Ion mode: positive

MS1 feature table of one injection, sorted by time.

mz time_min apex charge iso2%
158.966 4.35 7.1e1 - -
579.175 4.35 5.4e1 - -
609.637 4.35 1.6e1 - -
158.963 4.36 6.4e1 - -
581.183 4.36 2.0e1 - -
128.954 4.37 4.2e1 - -
105.035 4.38 8.7e1 - -
536.237 4.38 5.0e1 - -
395.097 4.38 4.6e1 - -
426.030 4.38 3.1e1 - -
542.210 4.38 2.3e1 - -
202.096 4.38 2.3e1 - -
518.227 4.39 6.3e1 - -
811.136 4.39 4.1e1 - -
771.229 4.41 6.1e1 - -
801.192 4.41 5.8e1 1 -
1873.538 4.41 3.7e1 - -
1575.455 4.41 2.9e1 - -
1466.321 4.41 2.8e1 - -
1302.286 4.42 8.7e1 1 52
373.247 4.42 4.4e1 - -
841.149 4.42 3.9e1 - -
625.428 4.42 3.0e1 - -
320.080 4.42 2.3e1 - -
663.143 4.43 3.0e1 - -
340.059 4.43 2.3e1 - -
804.117 4.45 2.8e1 - -
518.223 4.45 1.9e1 - -
578.166 4.46 1.6e1 - -
804.441 4.46 3.4e1 - -
209.081 4.46 2.2e1 - -
737.427 4.48 5.7e1 - -
249.113 4.48 4.6e1 - -
128.957 4.48 3.6e1 - -
155.037 4.48 2.2e1 - -
496.226 4.49 8.0e1 - -
141.964 4.50 4.7e1 - -
514.917 4.50 4.2e1 - -
497.238 4.50 2.0e1 - -
771.219 4.51 8.6e1 1 -
374.227 4.51 5.4e1 - -
536.235 4.51 4.9e1 - -
113.966 4.52 5.8e1 - -
597.191 4.52 3.9e1 - -
777.101 4.52 2.9e1 - -
509.242 4.52 2.2e1 - -
332.223 4.53 7.6e1 - -
578.167 4.55 2.1e1 - -
496.227 4.57 7.1e1 - -
480.228 4.57 3.5e1 - -
758.221 4.57 5.1e1 - -
610.194 4.57 4.3e1 - -
596.183 4.58 7.6e1 - -
128.954 4.58 4.5e1 - -
789.223 4.58 2.7e1 - -
611.173 4.59 8.5e1 - -
111.021 4.59 3.7e1 - -
462.268 4.59 3.2e1 - -
578.160 4.60 2.7e1 - -
363.148 4.61 4.8e1 - -
163.135 4.62 6.7e1 - -
378.102 4.62 4.6e1 - -
128.957 4.62 3.3e1 - -
756.343 4.62 2.3e1 - -
347.171 4.63 7.8e1 - -
624.292 4.63 1.6e1 - -
233.085 4.63 5.8e1 - -
554.237 4.64 3.4e1 - -
596.175 4.65 6.4e1 - -
193.090 4.65 5.3e1 - -
342.141 4.65 4.3e1 - -
668.191 4.68 1.6e1 - -
578.169 4.68 4.4e1 - -
289.996 4.68 2.8e1 - -
332.170 4.69 4.1e1 - -
148.052 4.69 3.9e1 - -
546.118 4.69 2.2e1 - -
263.099 4.70 5.7e1 - -
557.179 4.72 7.4e1 - -
754.272 4.72 3.6e1 - -
112.016 4.74 1.9e1 - -
735.920 4.74 3.7e1 - -
287.066 4.74 2.7e1 - -
699.069 4.74 1.8e1 - -
437.989 4.75 3.8e1 - -
626.306 4.76 2.3e1 - -
111.019 4.78 3.2e1 - -
596.171 4.79 5.1e1 - -
141.962 4.79 5.3e1 - -
597.165 4.79 2.1e1 - -
325.101 4.79 2.0e1 - -
579.170 4.80 2.0e1 - -
574.301 4.80 1.8e1 - -
112.020 4.81 1.6e1 - -
758.360 4.82 5.7e1 - -
759.034 4.82 1.7e1 - -
1134.208 4.84 2.7e1 - -
1601.464 4.85 7.9e1 - -
1603.471 4.85 3.7e1 - -
799.191 4.85 3.3e1 - -
